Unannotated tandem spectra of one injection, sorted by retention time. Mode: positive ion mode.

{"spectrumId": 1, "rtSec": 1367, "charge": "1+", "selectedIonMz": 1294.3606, "ms2": [[281.114, 11], [282.095, 4], [341.026, 9], [341.952, 3], [354.985, 31], [356.067, 14], [370.997, 4], [429.194, 36], [430.051, 19], [445.166, 10], [446.075, 5], [503.113, 21], [504.116, 17], [577.117, 4], [1244.056, 8], [1258.765, 16], [1260.059, 100]]}

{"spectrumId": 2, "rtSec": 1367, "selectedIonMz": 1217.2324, "ms2": [[309.188, 8], [594.792, 16], [847.397, 11], [878.785, 7], [896.709, 7], [906.201, 7], [907.107, 17], [953.025, 10], [1039.957, 23], [1046.682, 10], [1056.553, 9], [1127.221, 13], [1129.073, 56], [1132.868, 7], [1137.720, 8], [1156.028, 6], [1157.056, 8], [1172.307, 16], [1173.522, 23], [1176.726, 8], [1201.223, 8], [1217.235, 100]]}

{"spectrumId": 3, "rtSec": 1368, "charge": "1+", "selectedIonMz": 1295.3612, "ms2": [[281.218, 3], [282.053, 4], [325.036, 3], [327.030, 3], [341.103, 9], [342.014, 4], [355.125, 10], [356.084, 8], [357.047, 13], [371.064, 5], [429.068, 13], [430.139, 10], [431.129, 14], [432.188, 8], [446.187, 4], [503.176, 12], [504.239, 10], [505.199, 9], [506.150, 6], [1261.164, 31], [1262.208, 100]]}

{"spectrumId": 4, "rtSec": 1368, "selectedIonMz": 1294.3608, "ms2": [[281.089, 12], [325.012, 5], [327.003, 4], [341.079, 9], [355.038, 39], [371.021, 7], [415.111, 3], [429.019, 42], [445.139, 10], [503.046, 25], [519.186, 3], [577.018, 6], [1242.870, 4], [1257.991, 16], [1259.138, 100]]}

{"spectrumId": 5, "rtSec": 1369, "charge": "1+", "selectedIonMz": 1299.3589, "ms2": [[281.061, 8], [355.093, 12], [355.952, 8], [357.106, 10], [372.171, 4], [429.113, 4], [430.136, 13], [431.134, 17], [503.191, 4], [504.263, 9], [505.119, 12], [506.162, 6], [1248.341, 5], [1263.078, 17], [1264.158, 100]]}

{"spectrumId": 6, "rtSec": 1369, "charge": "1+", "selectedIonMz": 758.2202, "ms2": [[147.066, 23], [149.045, 45], [167.056, 4], [207.033, 10], [221.084, 45], [225.043, 21], [239.095, 9], [266.999, 8], [281.051, 100], [285.009, 6], [299.062, 43], [326.966, 12], [341.018, 71], [344.976, 11], [355.070, 38], [359.028, 31], [400.984, 4], [415.037, 51], [429.088, 15], [475.001, 6]]}

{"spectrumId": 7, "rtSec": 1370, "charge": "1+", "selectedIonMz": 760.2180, "ms2": [[147.065, 38], [149.045, 67], [221.084, 63], [225.043, 26], [281.051, 100], [282.051, 45], [283.048, 48], [299.062, 51], [300.062, 22], [301.058, 23], [341.017, 57], [342.018, 32], [343.015, 47], [355.070, 31], [356.070, 22], [357.068, 23], [359.028, 31], [360.028, 15], [361.025, 20], [415.037, 31], [416.037, 21], [417.035, 38]]}

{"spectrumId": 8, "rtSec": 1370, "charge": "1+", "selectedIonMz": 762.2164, "ms2": [[147.065, 41], [149.045, 94], [151.041, 30], [221.084, 50], [222.084, 31], [223.081, 31], [281.051, 96], [282.052, 61], [283.048, 100], [299.062, 44], [300.062, 35], [301.059, 54], [341.018, 40], [342.018, 37], [343.016, 84], [344.015, 34], [345.012, 24], [357.067, 48], [361.026, 40], [417.035, 52], [418.033, 28], [419.032, 24]]}

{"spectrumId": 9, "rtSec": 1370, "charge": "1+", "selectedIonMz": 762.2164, "ms2": [[281.044, 69], [282.078, 51], [283.031, 91], [284.090, 32], [285.018, 21], [299.142, 10], [301.062, 12], [343.083, 23], [343.993, 12], [357.093, 17], [417.111, 14], [429.175, 19], [430.169, 18], [431.122, 62], [432.173, 32], [433.163, 43], [503.173, 11], [504.170, 39], [505.148, 94], [506.113, 68], [507.102, 100], [745.278, 13]]}

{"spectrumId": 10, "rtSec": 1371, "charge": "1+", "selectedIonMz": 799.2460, "ms2": [[184.148, 100], [577.227, 3], [739.491, 4], [781.762, 20]]}

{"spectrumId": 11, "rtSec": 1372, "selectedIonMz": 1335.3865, "ms2": [[311.260, 10], [669.030, 12], [943.038, 7], [956.010, 16], [988.878, 15], [1098.977, 9], [1111.138, 5], [1113.278, 15], [1131.972, 6], [1158.730, 4], [1159.416, 13], [1172.733, 48], [1195.900, 5], [1210.092, 5], [1212.245, 30], [1228.224, 5], [1243.078, 6], [1246.471, 42], [1247.148, 100], [1266.590, 9], [1282.406, 6], [1300.115, 57]]}

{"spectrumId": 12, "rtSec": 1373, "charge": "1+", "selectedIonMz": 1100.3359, "ms2": [[282.046, 6], [341.106, 6], [355.272, 14], [415.188, 17], [429.003, 20], [430.016, 45], [445.357, 4], [475.110, 28], [503.252, 18], [652.927, 6], [725.349, 5], [743.179, 8], [748.556, 13], [789.152, 7], [879.091, 10], [937.073, 12], [937.968, 5], [958.656, 10], [995.119, 8], [1012.008, 31], [1013.067, 100], [1038.241, 10]]}

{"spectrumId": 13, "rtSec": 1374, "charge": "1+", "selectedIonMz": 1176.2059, "ms2": [[966.028, 8], [1039.859, 30], [1053.280, 7], [1054.111, 14], [1056.055, 3], [1070.010, 22], [1127.507, 10], [1128.205, 48], [1142.104, 51], [1143.519, 4], [1144.125, 17], [1158.630, 3], [1160.044, 100]]}

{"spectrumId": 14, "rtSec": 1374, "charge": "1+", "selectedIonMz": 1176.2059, "ms2": [[951.099, 8], [964.911, 14], [1038.238, 4], [1039.036, 27], [1053.074, 18], [1069.024, 24], [1088.191, 4], [1127.117, 59], [1141.000, 41], [1141.706, 5], [1143.106, 21], [1159.035, 100], [1159.788, 5]]}

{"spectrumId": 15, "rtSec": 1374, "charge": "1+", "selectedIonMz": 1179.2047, "ms2": [[550.066, 4], [778.450, 4], [866.611, 3], [968.089, 12], [1040.033, 5], [1041.319, 13], [1041.989, 28], [1054.198, 7], [1056.050, 23], [1070.758, 3], [1072.094, 14], [1130.035, 46], [1143.934, 49], [1144.744, 6], [1146.015, 28], [1161.387, 26], [1162.215, 100], [1163.203, 4]]}

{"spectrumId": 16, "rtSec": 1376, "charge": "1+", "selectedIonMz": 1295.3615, "ms2": [[282.007, 3], [324.871, 3], [341.057, 5], [343.012, 4], [355.119, 22], [356.043, 9], [357.046, 11], [371.108, 4], [417.107, 4], [429.168, 14], [430.157, 5], [431.035, 9], [445.253, 4], [503.137, 13], [504.115, 9], [577.123, 4], [578.253, 6], [1244.413, 7], [1245.218, 5], [1259.998, 24], [1261.090, 100], [1261.736, 6]]}

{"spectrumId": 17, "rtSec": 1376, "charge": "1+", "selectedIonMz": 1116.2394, "ms2": [[428.881, 5], [503.152, 6], [771.627, 4], [820.995, 7], [890.850, 10], [891.905, 9], [904.990, 5], [906.214, 24], [980.086, 29], [993.062, 9], [994.155, 100], [1010.203, 35], [1029.138, 17], [1032.917, 5], [1068.104, 71], [1079.290, 9], [1082.424, 18], [1084.331, 44], [1099.027, 3], [1100.237, 91]]}

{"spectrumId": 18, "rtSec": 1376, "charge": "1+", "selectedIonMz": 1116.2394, "ms2": [[475.034, 5], [609.012, 4], [668.757, 3], [771.123, 7], [817.046, 5], [825.461, 4], [865.952, 6], [891.154, 10], [905.101, 16], [979.135, 24], [992.928, 100], [1008.028, 7], [1009.089, 32], [1011.019, 4], [1027.894, 18], [1066.107, 5], [1067.056, 71], [1081.072, 45], [1083.162, 23], [1098.210, 31], [1099.151, 63]]}

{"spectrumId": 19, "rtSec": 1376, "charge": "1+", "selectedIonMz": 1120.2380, "ms2": [[761.146, 21], [816.654, 10], [819.010, 19], [906.132, 11], [908.119, 21], [981.139, 27], [982.986, 22], [995.384, 18], [996.458, 28], [997.159, 100], [998.450, 12], [1012.008, 12], [1015.315, 11], [1062.954, 36], [1070.107, 23], [1071.232, 43], [1074.916, 19], [1083.982, 11], [1085.289, 53], [1085.896, 13], [1087.090, 50], [1103.258, 58]]}

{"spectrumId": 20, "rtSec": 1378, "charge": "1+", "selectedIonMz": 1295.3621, "ms2": [[281.194, 6], [295.100, 7], [299.029, 9], [341.081, 15], [342.112, 6], [355.035, 18], [356.204, 25], [429.129, 28], [430.223, 6], [503.132, 16], [504.131, 25], [519.376, 5], [520.175, 5], [578.227, 11], [651.159, 6], [888.577, 5], [964.317, 9], [1022.120, 8], [1244.067, 13], [1258.205, 18], [1259.874, 100], [1260.601, 41]]}

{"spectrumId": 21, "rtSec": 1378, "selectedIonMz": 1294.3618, "ms2": [[281.014, 14], [341.012, 11], [355.047, 43], [358.900, 4], [371.222, 8], [429.054, 48], [445.305, 9], [503.168, 29], [519.219, 4], [577.127, 10], [650.307, 4], [873.304, 4], [1021.291, 6], [1037.320, 5], [1115.200, 4], [1187.613, 4], [1204.129, 4], [1243.039, 6], [1258.046, 20], [1259.275, 100], [1277.378, 4], [1278.395, 5]]}

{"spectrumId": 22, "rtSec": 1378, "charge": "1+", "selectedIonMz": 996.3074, "ms2": [[147.066, 6], [149.045, 14], [207.032, 6], [221.084, 5], [223.064, 11], [225.043, 10], [266.999, 29], [281.051, 41], [285.009, 35], [299.062, 19], [324.986, 3], [341.018, 59], [355.070, 100], [359.028, 28], [371.101, 3], [415.036, 5], [429.088, 10]]}

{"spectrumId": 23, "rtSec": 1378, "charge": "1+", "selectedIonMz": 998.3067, "ms2": [[147.065, 10], [149.045, 19], [223.064, 12], [225.043, 13], [266.999, 31], [267.999, 10], [281.051, 48], [282.051, 15], [283.049, 10], [285.009, 38], [286.009, 11], [287.007, 10], [299.062, 20], [341.017, 54], [342.018, 24], [343.015, 24], [355.070, 100], [356.070, 42], [357.067, 44], [359.028, 29], [360.028, 12], [361.026, 11]]}

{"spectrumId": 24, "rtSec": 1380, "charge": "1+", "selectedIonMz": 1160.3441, "ms2": [[281.074, 9], [297.034, 9], [341.080, 20], [355.057, 80], [356.128, 19], [371.242, 10], [429.130, 79], [430.132, 24], [445.082, 8], [503.140, 52], [504.069, 23], [593.982, 15], [874.447, 14], [938.209, 11], [1073.017, 12], [1096.035, 20], [1101.483, 9], [1111.566, 100], [1112.422, 89], [1125.077, 11], [1126.331, 32], [1144.096, 8]]}

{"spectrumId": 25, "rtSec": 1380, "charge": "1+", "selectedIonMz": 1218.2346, "ms2": [[517.031, 48], [545.322, 47], [575.272, 28], [642.179, 29], [690.606, 45], [969.251, 20], [1043.202, 100], [1103.087, 72], [1131.259, 87], [1132.137, 52], [1169.879, 56], [1183.672, 12], [1201.780, 17]]}

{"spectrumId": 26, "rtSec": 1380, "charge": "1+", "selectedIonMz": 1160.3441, "ms2": [[267.067, 5], [280.977, 11], [298.972, 3], [324.987, 3], [340.988, 7], [354.972, 40], [358.834, 3], [371.113, 6], [414.907, 3], [429.039, 54], [445.167, 6], [503.082, 22], [577.106, 6], [871.618, 3], [1095.036, 3], [1109.565, 21], [1111.052, 100], [1125.154, 26], [1144.167, 3]]}

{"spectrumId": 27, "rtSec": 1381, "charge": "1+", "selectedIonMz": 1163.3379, "ms2": [[281.239, 9], [282.833, 11], [342.296, 9], [354.995, 21], [355.993, 19], [357.112, 38], [428.275, 9], [429.092, 12], [430.124, 8], [431.090, 11], [446.147, 12], [504.082, 8], [505.111, 11], [652.311, 11], [1095.726, 8], [1098.252, 17], [1113.000, 40], [1113.668, 37], [1114.337, 100], [1128.233, 42], [1145.495, 7], [1146.262, 8]]}

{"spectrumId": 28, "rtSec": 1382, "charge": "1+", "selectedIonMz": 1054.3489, "ms2": [[428.951, 5], [430.232, 7], [503.214, 10], [549.059, 4], [668.923, 6], [743.932, 4], [745.000, 4], [757.974, 5], [759.171, 3], [831.885, 5], [833.078, 11], [878.099, 3], [892.972, 20], [964.334, 4], [964.952, 8], [966.068, 20], [967.077, 100]]}

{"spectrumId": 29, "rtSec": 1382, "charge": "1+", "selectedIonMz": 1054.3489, "ms2": [[355.087, 5], [548.919, 5], [609.103, 3], [758.003, 8], [818.017, 4], [831.326, 6], [832.174, 18], [891.075, 6], [891.966, 40], [963.189, 3], [965.413, 10], [966.106, 100]]}

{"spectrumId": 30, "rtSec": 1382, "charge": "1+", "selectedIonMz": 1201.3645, "ms2": [[281.163, 13], [714.433, 57], [815.655, 85], [881.748, 53], [948.110, 28], [1007.112, 90], [1032.575, 34], [1040.332, 72], [1114.076, 74], [1117.332, 100], [1167.041, 40], [1184.921, 76]]}

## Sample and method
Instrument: LTQ Velos ETD
Method: lipidomics LC-MS/MS positive mode
Run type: pooled QC
Project: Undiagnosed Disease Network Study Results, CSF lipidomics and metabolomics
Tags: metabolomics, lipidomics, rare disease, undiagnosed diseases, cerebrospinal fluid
